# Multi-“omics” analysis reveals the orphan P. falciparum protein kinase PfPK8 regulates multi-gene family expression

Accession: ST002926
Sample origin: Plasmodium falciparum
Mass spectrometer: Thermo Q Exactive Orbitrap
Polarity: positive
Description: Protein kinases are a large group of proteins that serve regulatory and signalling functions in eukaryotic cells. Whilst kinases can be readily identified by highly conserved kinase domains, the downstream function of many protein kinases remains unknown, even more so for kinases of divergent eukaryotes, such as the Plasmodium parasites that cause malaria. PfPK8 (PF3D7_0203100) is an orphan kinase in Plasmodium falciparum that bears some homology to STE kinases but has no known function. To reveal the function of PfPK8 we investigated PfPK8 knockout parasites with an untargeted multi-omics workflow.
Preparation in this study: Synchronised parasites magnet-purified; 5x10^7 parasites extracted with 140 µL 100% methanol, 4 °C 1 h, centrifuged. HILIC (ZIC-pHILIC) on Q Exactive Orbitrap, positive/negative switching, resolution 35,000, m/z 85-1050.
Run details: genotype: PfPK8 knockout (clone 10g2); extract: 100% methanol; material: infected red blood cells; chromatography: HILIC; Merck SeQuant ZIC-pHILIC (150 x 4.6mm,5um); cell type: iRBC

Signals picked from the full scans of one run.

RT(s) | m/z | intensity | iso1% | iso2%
1617 | 232.842 | 1.8e6 | - | -
1617 | 376.788 | 1.6e6 | 4 | 35
1680 | 212.095 | 5.7e6 | 8 | -
1691 | 340.303 | 1.7e6 | 40 | -
1693 | 276.196 | 3.2e6 | 19 | -
1694 | 227.175 | 3.7e7 | 13 | 1
1694 | 215.175 | 1.4e7 | 15 | -
1694 | 192.138 | 5.3e6 | - | -
1694 | 145.097 | 4.3e6 | - | -
1694 | 279.159 | 3.7e6 | 14 | -
1694 | 128.071 | 2.9e6 | - | -
1694 | 158.154 | 2.3e6 | 7 | -
1694 | 100.076 | 1.9e6 | - | -
1694 | 285.254 | 1.9e6 | 15 | -
1694 | 393.311 | 1.8e6 | 27 | -
1694 | 398.326 | 1.7e6 | 25 | -
1694 | 497.337 | 1.5e6 | 37 | -
1694 | 340.216 | 4.0e6 | 38 | -
1694 | 453.277 | 3.0e6 | - | -
1694 | 230.248 | 2.2e6 | 14 | -
1695 | 412.342 | 1.6e6 | 28 | -
1698 | 790.559 | 6.1e6 | 43 | 16
1698 | 882.605 | 2.0e6 | 47 | 15
1698 | 313.248 | 1.9e6 | 10 | -
1699 | 401.264 | 3.4e7 | - | -
1700 | 198.149 | 2.4e6 | - | -
1701 | 718.538 | 5.0e6 | 46 | -
1703 | 340.313 | 3.0e6 | - | -
1703 | 453.427 | 1.9e6 | - | -
1704 | 470.370 | 5.5e7 | - | -
1704 | 340.224 | 2.9e6 | - | -
1704 | 231.170 | 1.9e6 | - | -
1704 | 744.554 | 1.5e6 | - | -
1707 | 402.268 | 8.1e6 | 17 | -
1707 | 243.170 | 5.8e6 | - | -
1707 | 441.343 | 4.3e6 | 30 | -
1707 | 340.304 | 3.8e6 | 46 | -
1707 | 453.411 | 3.1e6 | 26 | -
1707 | 679.635 | 2.2e6 | - | -
1707 | 340.204 | 1.9e6 | - | -
1707 | 351.250 | 1.7e6 | - | -
1707 | 455.349 | 1.0e7 | 14 | -
1707 | 746.569 | 7.8e6 | - | -
1710 | 453.343 | 2.6e8 | 26 | -
1710 | 679.511 | 1.9e8 | 43 | 10
1710 | 340.761 | 1.3e8 | 22 | -
1710 | 696.538 | 2.5e7 | 42 | 10
1710 | 453.845 | 1.8e7 | - | -
1710 | 471.373 | 1.4e7 | 19 | -
1710 | 371.265 | 6.8e6 | 26 | -
1710 | 144.138 | 6.6e6 | 10 | -
1710 | 340.216 | 5.6e6 | 43 | -
1710 | 701.494 | 4.2e6 | 43 | -
1710 | 469.339 | 3.9e6 | - | -
1710 | 340.315 | 2.5e6 | 47 | -
1710 | 597.434 | 2.3e6 | - | -
1710 | 334.259 | 1.8e6 | - | -
1710 | 724.570 | 1.5e6 | 59 | -
1715 | 340.259 | 3.2e8 | - | -
1715 | 200.201 | 6.5e6 | 12 | -
1715 | 172.170 | 5.5e6 | 15 | -
1715 | 299.220 | 4.1e6 | 54 | -
1715 | 348.257 | 3.9e6 | 37 | -
1715 | 747.573 | 3.3e6 | 30 | -
1715 | 412.304 | 3.1e6 | - | -
1715 | 231.186 | 1.7e6 | 11 | -
1716 | 339.251 | 1.9e6 | - | -
1717 | 340.303 | 4.6e6 | 42 | -
1717 | 453.411 | 3.2e6 | 22 | -
1717 | 340.225 | 3.2e6 | - | -
1717 | 462.350 | 2.4e6 | 59 | -
1717 | 453.291 | 2.3e6 | - | -
1717 | 679.635 | 2.1e6 | - | -
1718 | 340.203 | 2.1e6 | - | -
1720 | 331.254 | 3.5e6 | - | -
1723 | 276.728 | 5.2e6 | 42 | -
1728 | 340.717 | 1.7e6 | - | -
1736 | 815.699 | 2.4e6 | - | -
1819 | 151.032 | 3.2e6 | 9 | -
